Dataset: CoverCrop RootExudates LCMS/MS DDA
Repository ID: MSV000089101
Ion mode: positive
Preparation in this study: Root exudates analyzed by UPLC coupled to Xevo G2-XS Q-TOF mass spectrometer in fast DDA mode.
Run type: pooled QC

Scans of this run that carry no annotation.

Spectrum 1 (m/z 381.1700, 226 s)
267.1687 100; 149.0282 26; 268.1703 14; 149.0188 9; 207.0666 7; 363.1930 5; 194.1238 4; 123.1244 4; 253.1508 4; 322.1781 4; 269.1107 3; 204.1421 3; 364.2053 3; 322.2122 3; 345.1832 3; 248.1860 3; 254.1555 3; 248.1314 3; 201.0051 3; 208.1335 3; 321.2410 2; 257.1241 2; 120.0833 2; 261.1674 2; 109.0655 2; 116.1025 2; 209.0847 2; 133.0618 2; 186.1294 2; 273.0511 2; 112.0747 2; 363.2468 2; 277.1478 2

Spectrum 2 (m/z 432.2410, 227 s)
133.0854 100; 89.0607 93; 162.0214 58; 179.0502 39; 201.1091 27; 131.0712 14; 240.1481 11; 145.0670 11; 179.0584 11; 130.0499 10; 144.0069 10; 177.1106 9; 313.0717 9; 234.0677 8; 148.0724 8; 250.0247 8; 174.1538 8; 213.1065 8; 252.1316 8; 83.0857 8; 304.1351 8; 303.1552 7; 216.1083 7; 252.1809 7; 143.0092 7; 145.0997 7; 219.0890 7; 243.1435 7; 152.0742 7; 135.0902 7; 332.1346 7; 294.1736 7; 85.0119 6; 97.0433 6; 174.1415 6; 185.1194 6

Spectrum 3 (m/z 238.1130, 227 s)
153.0800 100; 152.0704 65; 124.0755 17; 154.0821 11; 220.1352 8; 125.0825 7; 191.0951 5; 125.0898 4; 125.0768 3; 83.0538 3; 154.0930 2; 194.1011 2

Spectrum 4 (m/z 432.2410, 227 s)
89.0605 100; 133.0847 72; 133.0915 32; 162.0248 10; 179.0514 9; 177.1172 8; 179.0428 5; 432.2409 4; 396.2376 4; 221.1408 4; 371.2260 4; 76.0203 4; 134.0986 4; 84.0844 3; 368.1528 3; 233.0554 3; 134.0880 3; 174.1414 3; 174.1527 3; 193.1268 3; 234.1151 3; 174.0770 3; 170.1220 3; 199.0703 3; 184.1265 3; 115.0426 3; 135.0712 2; 197.0768 2; 84.0492 2; 207.1360 2; 90.0637 2; 73.0662 2; 136.1178 2; 143.0856 2; 156.1027 2; 192.1691 2

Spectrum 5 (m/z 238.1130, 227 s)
153.0796 100; 152.0713 60; 152.0640 17; 124.0751 9; 124.0819 9; 154.0819 8; 164.1107 7; 220.1382 5; 125.0856 5; 84.0467 5; 131.0964 5; 154.0908 4; 221.1448 4; 135.0797 4; 194.1665 4; 156.0940 3; 97.0724 3; 191.0909 3; 176.1521 3; 192.1314 3; 115.0529 3; 146.0709 3; 148.0649 3; 113.0091 2; 107.0525 2; 192.1091 2; 132.0827 2; 137.0735 2; 130.0573 2; 134.0991 2; 137.0993 2; 166.1315 2; 186.1343 2; 193.1390 2

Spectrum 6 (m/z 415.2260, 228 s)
89.0596 100; 133.0856 63; 89.0656 25; 398.2003 19; 133.0952 17; 397.2065 13; 177.0846 12; 70.0718 12; 165.0899 11; 100.1191 11; 177.0946 10; 168.0762 10; 353.1508 10; 178.1004 10; 295.1693 9; 172.0460 8; 215.0878 8; 165.0972 8; 90.0640 7; 149.0915 7; 312.1830 7; 112.1102 7; 132.1095 7; 177.1091 7; 143.1095 7; 116.1090 7; 147.0781 7; 193.1309 7; 216.0714 7; 86.0971 7; 125.1046 7; 131.0710 7; 207.1019 6; 135.0918 6; 121.0937 6; 145.0608 6

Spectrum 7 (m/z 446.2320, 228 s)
103.0382 100; 133.0854 46; 89.0598 36; 147.0646 23; 343.1047 20; 131.0765 20; 87.0492 19; 89.0641 17; 130.0610 16; 147.0742 14; 241.0866 14; 245.2005 13; 311.0786 13; 384.1959 13; 429.2346 13; 235.1276 12; 222.1482 12; 226.1730 11; 88.0392 11; 263.1858 11; 331.1365 11; 139.1078 11; 81.0700 11; 123.0841 11; 171.0705 11; 187.1149 10; 253.1105 10; 215.0673 10; 209.1450 10; 405.2005 10; 93.0731 9; 123.1263 9; 192.1609 9; 199.1432 9; 237.1090 9; 263.1165 9

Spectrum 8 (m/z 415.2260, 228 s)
89.0600 100; 133.0853 63; 89.0679 18; 133.0931 14; 90.0645 12; 233.0300 9; 177.1125 7; 87.0434 7; 149.0977 6; 349.3305 6; 167.1088 6; 114.0903 6; 125.0954 6; 116.1056 5; 99.0476 5; 323.0872 5; 399.2075 5; 177.0894 5; 150.0558 5; 146.1161 4; 283.1417 4; 360.1772 4; 380.2557 4; 309.2534 4; 201.1322 4; 146.0640 4; 230.0950 4; 116.1131 4; 169.1069 4; 259.1367 4; 397.1689 4; 296.1566 4; 184.0872 4; 282.1834 4; 135.0857 4; 87.0480 4

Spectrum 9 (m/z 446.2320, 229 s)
103.0414 100; 89.0594 69; 133.0898 62; 87.0438 27; 103.0481 23; 120.0805 20; 175.0939 16; 133.0821 16; 117.0965 15; 215.0544 15; 191.0902 15; 271.0776 14; 215.1426 13; 175.1012 13; 407.1327 13; 158.0908 12; 125.0977 12; 177.0851 12; 235.1101 11; 258.1143 11; 334.1750 11; 429.1381 10; 429.2166 10; 182.0983 10; 372.0882 10; 163.0936 10; 177.1088 10; 114.0909 10; 123.0876 10; 239.1526 9; 371.1006 9; 95.0528 9; 171.0673 9; 398.1997 9; 109.0718 9; 228.0504 9

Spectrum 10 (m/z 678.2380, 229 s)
156.0778 100; 376.1619 50; 110.0750 32; 110.0692 13; 377.1582 12; 650.2627 11; 660.2418 9; 319.1380 9; 362.1703 9; 285.0927 8; 579.2453 7; 660.2592 7; 493.2470 6; 661.2344 6; 157.0799 5; 632.2537 5; 635.2849 5; 402.1382 5; 369.2228 5; 577.1978 5; 578.2695 5; 578.2247 5; 660.2197 5; 240.1282 4; 522.2200 4; 341.1271 4; 377.1740 4; 371.2371 4; 620.2144 4; 360.1138 4; 370.1392 4; 493.2308 4; 656.7684 4; 578.2461 4; 358.1429 3; 174.1495 3

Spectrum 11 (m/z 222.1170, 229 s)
137.0835 100; 136.0757 18; 108.0826 11; 138.0887 10; 109.0883 6; 136.0839 4; 138.0963 2; 204.1410 2; 147.0090 2

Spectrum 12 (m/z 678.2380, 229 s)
156.0765 100; 376.1626 88; 661.2379 40; 319.1480 39; 110.0745 31; 522.2181 29; 402.1420 29; 156.0871 28; 157.0775 22; 660.2366 21; 478.8081 20; 505.1565 19; 577.1940 17; 651.2872 16; 630.3077 14; 660.2606 14; 115.0437 12; 372.1465 12; 427.2415 12; 564.2833 12; 374.0406 11; 521.2118 11; 457.7557 11; 204.1442 11; 377.1861 11; 633.2628 11; 327.9923 10; 436.2083 10; 483.1276 10; 550.2554 10; 199.1816 10; 307.1898 10; 249.1114 10; 343.0775 10; 397.1792 10; 431.1634 10

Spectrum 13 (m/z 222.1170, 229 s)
137.0835 100; 136.0763 27; 108.0818 15; 138.0877 8; 109.0893 6

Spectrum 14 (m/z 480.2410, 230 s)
120.0789 100; 173.1327 64; 120.0857 59; 377.2036 36; 352.2248 34; 201.1253 33; 435.2267 31; 366.2284 29; 462.2740 26; 226.1104 24; 462.2601 23; 185.0525 20; 214.1233 18; 279.1485 18; 438.2196 18; 366.2555 18; 376.2190 17; 281.1206 16; 127.0424 16; 160.1209 16; 272.1743 16; 321.9838 16; 196.1394 15; 437.2067 15; 463.1796 15; 81.0752 15; 99.0575 15; 168.0684 15; 390.1011 15; 440.1243 14; 295.1292 13; 393.1698 13; 420.2252 13; 463.1645 13; 332.2256 13; 428.6756 13

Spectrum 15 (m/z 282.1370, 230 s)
236.1631 100; 246.1560 34; 218.1594 33; 162.1247 29; 184.1365 24; 166.1214 22; 264.1654 21; 162.1323 19; 265.1383 17; 196.0721 16; 220.1420 15; 178.0917 15; 200.1439 15; 264.1556 14; 184.1281 13; 192.1075 12; 155.0665 11; 194.1248 10; 247.1513 10; 149.0994 10; 163.1367 9; 134.1006 9; 178.0835 9; 140.0721 9; 190.1234 8; 237.1618 8; 126.0550 7; 119.0822 7; 179.0975 7; 97.0699 7; 175.1080 7; 163.1254 7; 193.1019 6; 218.1724 6; 247.1400 6; 188.1109 6

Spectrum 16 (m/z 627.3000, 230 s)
465.1029 100; 303.0552 74; 438.1746 67; 129.1095 48; 370.2889 40; 423.1965 37; 466.1041 37; 610.2788 35; 410.1707 33; 369.1836 31; 464.2128 29; 272.1776 28; 366.1742 27; 358.2796 27; 289.1023 26; 341.2310 26; 336.1625 23; 354.2606 23; 303.0435 22; 511.2285 22; 583.3000 22; 491.2584 21; 557.2117 21; 598.4110 21; 598.4282 21; 611.2633 21; 214.1443 20; 557.2469 20; 283.1300 20; 539.2225 20; 136.0753 20; 176.1400 20; 239.1085 20; 619.2581 20; 335.1248 19; 366.1612 19

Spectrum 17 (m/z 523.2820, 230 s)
523.2858 100; 395.2234 11; 281.1443 10; 120.0874 10; 451.2761 8; 362.2475 7; 481.1610 7; 506.2962 7; 506.2669 7; 110.0779 6; 446.2566 6; 155.0969 6; 464.2845 6; 174.1488 5; 452.2028 5; 277.0856 5; 325.8831 5; 215.0475 5; 393.1849 5; 426.3179 5; 207.0811 4; 340.2492 4; 334.2353 4; 365.1154 4; 280.3119 4; 506.4325 4; 201.1212 4; 265.1960 4; 284.2240 4; 429.1047 4; 439.1577 4; 210.1193 4; 220.1049 4; 357.1796 4; 443.2560 4; 238.1170 3

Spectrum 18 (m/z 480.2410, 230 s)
120.0842 100; 173.1272 40; 366.2368 28; 174.1477 26; 462.2657 21; 199.1424 16; 128.1142 15; 201.1301 13; 340.0622 12; 201.1181 12; 312.1517 12; 352.2310 12; 398.1159 12; 463.2600 12; 294.2216 11; 173.1356 11; 309.1911 11; 377.2033 11; 240.1478 10; 463.1756 10; 212.1102 10; 436.2276 10; 281.1177 10; 454.1368 10; 280.6883 10; 323.0864 9; 336.1424 9; 419.2016 9; 259.1491 9; 341.2276 9; 461.2219 9; 304.1889 9; 410.1829 9; 437.2368 9; 238.1072 8; 122.0629 8

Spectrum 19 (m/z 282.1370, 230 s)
236.1654 100; 162.1308 68; 246.1526 30; 178.0837 22; 200.1380 20; 192.1047 19; 166.1235 17; 219.1453 17; 190.1251 16; 264.1563 16; 264.1678 15; 192.0965 14; 218.1603 14; 121.1058 13; 179.0908 13; 184.1395 12; 178.0947 12; 125.1024 11; 161.0972 9; 200.0683 9; 192.1143 9; 158.1023 8; 94.0669 8; 175.1040 8; 148.1200 7; 163.0927 7; 136.0728 7; 123.0904 7; 166.0833 6; 184.1303 6; 188.1092 6; 108.0855 6; 247.1519 6; 190.1317 6; 105.0331 6; 119.0868 5

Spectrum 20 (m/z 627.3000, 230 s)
557.2322 100; 465.1062 65; 245.1307 56; 303.0504 46; 111.0798 35; 609.2164 35; 483.3446 30; 466.0406 30; 473.0976 29; 465.2260 28; 610.2625 28; 512.2729 27; 464.2194 27; 286.1555 26; 539.2484 26; 584.2814 25; 596.3145 24; 263.1017 24; 507.2793 23; 529.2292 23; 261.1070 23; 320.1877 22; 384.1742 22; 204.0869 22; 557.2046 21; 360.1654 21; 397.2977 21; 421.0555 21; 569.2697 21; 265.1198 20; 539.2232 20; 614.3509 20; 583.2584 18; 257.1111 18; 410.1703 18; 548.2050 18

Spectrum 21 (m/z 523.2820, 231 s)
380.2523 100; 377.1198 91; 328.1624 88; 163.0693 80; 464.2788 77; 453.2311 73; 393.2031 72; 415.2406 72; 245.0785 70; 201.1197 69; 354.1406 68; 506.2948 68; 379.2543 67; 253.1459 66; 338.1057 64; 505.2866 63; 464.2460 59; 120.0795 58; 115.0474 56; 143.1102 53; 276.1720 53; 377.2101 53; 276.0955 52; 425.1548 52; 281.1410 49; 313.7718 49; 136.0414 48; 263.1649 47; 181.1254 43; 363.1780 43; 214.1308 42; 146.1191 41; 180.1086 41; 189.0561 41; 424.1484 41; 433.1983 41

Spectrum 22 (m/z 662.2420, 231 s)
644.2463 100; 645.2512 28; 156.0760 19; 626.2388 7; 376.1620 6; 110.0728 5; 627.2509 3; 157.0807 2; 626.2183 2

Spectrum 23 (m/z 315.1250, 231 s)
166.1227 100; 130.0516 77; 84.0439 54; 100.1124 20; 84.0505 20; 152.0345 17; 112.0456 14; 183.1556 14; 198.0371 13; 213.1317 12; 152.0251 8; 109.0996 7; 96.0860 6; 86.1042 6; 114.0937 5; 83.0897 5; 131.0497 5; 149.1121 5; 115.0756 5; 183.1465 5; 95.0915 5; 198.0492 5; 226.7643 5; 93.0704 5; 84.0831 5; 151.1186 5; 94.0767 5; 297.1035 5; 104.0355 5; 149.0475 5; 86.0949 4; 154.1322 4; 131.0734 4; 162.1503 4; 199.0952 4; 201.1344 4

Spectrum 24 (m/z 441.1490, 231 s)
203.0806 100; 120.0812 36; 327.1446 19; 203.0929 18; 236.1086 16; 186.0541 16; 132.0816 15; 136.0763 15; 130.0635 13; 441.1525 13; 175.0876 11; 265.0804 11; 165.0539 11; 177.1006 11; 176.0926 10; 120.0894 10; 209.1200 10; 146.0581 10; 219.0821 8; 293.1364 8; 386.2257 8; 283.1663 8; 165.0654 8; 327.1281 7; 310.0476 7; 112.1121 7; 130.0761 7; 282.1018 6; 142.0686 6; 204.0829 6; 86.0975 6; 271.1537 6; 114.0935 6; 142.0598 6; 262.1546 6; 367.1391 6

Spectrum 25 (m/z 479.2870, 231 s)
415.4534 100; 366.2385 93; 192.1601 91; 214.1890 88; 462.2659 84; 195.1493 79; 284.1605 76; 114.1012 70; 249.1205 67; 213.1347 62; 348.1689 58; 207.1107 57; 382.1795 57; 86.0935 55; 307.0323 54; 133.0650 53; 253.1535 53; 254.2871 51; 453.2126 51; 279.0543 50; 233.1370 49; 135.0793 49; 415.0208 46

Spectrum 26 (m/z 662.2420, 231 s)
644.2458 100; 645.2506 36; 156.0764 17; 110.0702 6; 626.2470 5; 376.1637 4; 319.1335 3; 626.2249 2

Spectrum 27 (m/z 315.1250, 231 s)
166.1231 100; 84.0433 38; 130.0549 33; 130.0471 33; 84.0501 31; 100.1150 13; 127.0664 12; 152.0431 10; 270.0408 9; 137.0946 8; 149.1292 8; 116.1091 7; 212.1381 7; 152.0320 7; 203.1204 7; 315.1228 7; 212.1290 6; 85.0466 6; 224.1090 6; 269.1243 6; 269.1339 6; 251.1327 6; 81.0691 6; 177.0467 5; 229.0969 5; 129.0699 5; 279.2000 5; 208.1623 5; 81.0578 5; 167.1298 5; 191.1004 5; 259.1078 5; 273.1035 5; 174.1074 5; 183.1559 5; 190.1615 5

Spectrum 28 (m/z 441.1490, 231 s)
203.0813 100; 120.0817 31; 327.1399 20; 130.0658 19; 165.0560 13; 182.0828 10; 204.0873 9; 176.0920 9; 236.1012 9; 283.1552 9; 158.0563 8; 177.1059 7; 147.0934 7; 366.1401 7; 209.1183 6; 424.1805 6; 182.0710 6; 136.0798 5; 328.1387 5; 193.1020 5; 293.1357 5; 249.1566 5; 278.0729 5; 327.1574 4; 406.2543 4; 327.1276 4; 309.0661 4; 176.1046 4; 159.0634 4; 111.0605 4; 193.0882 4; 339.0148 4; 147.1012 4; 209.1323 4; 385.0512 4; 142.0657 3

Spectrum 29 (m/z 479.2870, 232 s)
233.1397 100; 249.1306 91; 120.0821 75; 265.0734 59; 211.0594 58; 262.1252 57; 286.1219 47; 175.1536 45; 270.8946 45; 470.2177 40; 109.0254 39; 394.8434 39; 401.7698 39; 435.3000 39; 182.1310 39; 352.2178 39; 359.1690 39; 419.0820 39; 366.2262 35; 255.1825 34; 462.1921 33; 252.2159 32; 287.1469 32; 331.1942 32; 395.2078 32; 419.2246 32; 188.1707 31; 248.1307 31; 343.0354 31; 347.0555 31; 442.1508 31; 207.1159 29; 310.1783 27; 161.2090 26; 471.2486 26; 224.1448 25

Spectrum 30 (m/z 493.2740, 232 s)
379.2689 100; 380.2729 12; 195.1179 3

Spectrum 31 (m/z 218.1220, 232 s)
174.0909 100; 188.1083 40; 189.1193 9; 175.0919 6; 172.1138 6; 158.0995 5; 172.1207 4; 144.0874 4; 202.1197 4; 189.1043 3; 160.1202 3; 202.1341 3

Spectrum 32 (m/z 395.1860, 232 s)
267.1680 100; 268.1707 9; 377.2034 7; 283.1159 6; 148.0745 4; 265.1364 4; 165.0891 4; 261.1247 4; 93.0696 4

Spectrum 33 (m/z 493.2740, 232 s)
379.2676 100; 380.2716 14; 422.1954 8; 433.1973 4; 476.2525 4; 120.0841 3; 208.1506 3; 146.0270 3; 303.1902 3; 358.2107 3; 263.1019 3; 107.0595 3; 433.2780 3; 167.1071 3; 377.2145 3; 405.0583 3; 275.1382 3; 279.0618 3; 476.1965 3; 476.2851 3; 354.2162 3

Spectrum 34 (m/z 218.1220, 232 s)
174.0923 100; 188.1067 34; 189.1127 13; 189.1204 5; 172.1130 4; 175.0898 4; 202.1284 4; 158.1003 4; 190.1230 3; 159.1182 3; 161.0790 2; 175.0982 2; 134.0777 2; 124.0095 2; 141.0693 2

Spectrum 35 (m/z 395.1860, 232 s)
267.1688 100; 268.1717 12; 264.1237 10; 264.1370 9

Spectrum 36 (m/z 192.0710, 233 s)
150.0914 100; 134.0594 42; 108.0812 40; 149.0812 28; 107.0730 26; 149.0899 23; 106.0646 12; 151.0969 10; 132.0818 7; 174.0961 3; 151.0873 3; 109.0849 3; 174.0882 2; 117.0555 2

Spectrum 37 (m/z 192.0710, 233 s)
150.0913 100; 149.0840 55; 134.0610 50; 108.0809 37; 107.0735 26; 106.0654 8; 151.0937 8; 174.0916 6; 132.0811 5; 120.0872 2; 135.0719 2; 131.0742 2

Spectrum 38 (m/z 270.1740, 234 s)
109.1028 100; 153.0907 32; 170.1160 30; 152.1062 21; 152.1150 18; 67.0546 15; 125.0982 14; 124.1137 12; 153.0991 12; 67.0614 8; 107.0825 8; 135.0876 8; 83.0856 7; 170.1269 7; 134.1036 7; 83.0580 6; 81.0787 5; 81.0684 4; 121.1053 4; 84.0466 4; 224.1091 4; 79.0517 4; 91.0556 4; 117.0667 4; 203.1105 4; 163.1179 4; 171.1200 4; 108.0892 4; 77.0500 3; 93.0700 3; 210.1514 3; 95.0505 3; 188.1360 3; 85.0685 3; 119.0537 3; 120.0850 3

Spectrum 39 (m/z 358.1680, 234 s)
148.0717 100; 193.1255 43; 157.1039 41; 88.0386 38; 130.0640 38; 211.1364 30; 96.0566 28; 175.1160 25; 83.0872 20; 116.1071 18; 135.0821 18; 193.1406 12; 81.0728 12; 111.0816 12; 276.0933 12; 210.1506 11; 163.1119 10; 112.0531 10; 194.1301 10; 95.0587 10; 314.1835 10; 358.1632 9; 149.0940 9; 129.0711 9; 107.0891 9; 147.0790 9; 148.1257 9; 305.1847 9; 147.1164 9; 81.0368 9; 121.0998 8; 176.1237 8; 91.0561 8; 340.2137 8; 80.0656 8; 83.0496 8

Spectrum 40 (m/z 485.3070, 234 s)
114.0920 100; 227.1768 87; 340.2582 72; 228.1602 51; 467.3279 37; 341.2396 26; 341.2554 25; 244.2088 20; 210.1499 13; 241.1550 12; 184.0744 11; 115.0966 10; 354.2488 9; 355.2243 9; 357.2890 8; 224.1270 7; 358.2682 7; 228.1866 6; 242.1418 5; 229.1642 5; 485.3099 5; 468.3051 5; 469.3108 5; 468.3290 4; 337.2046 4; 310.2228 4; 185.0772 4; 336.2298 4; 96.0824 4; 337.2169 4; 206.1181 4; 245.1959 4; 339.2838 3; 244.1978 3; 354.2345 3; 226.1938 3
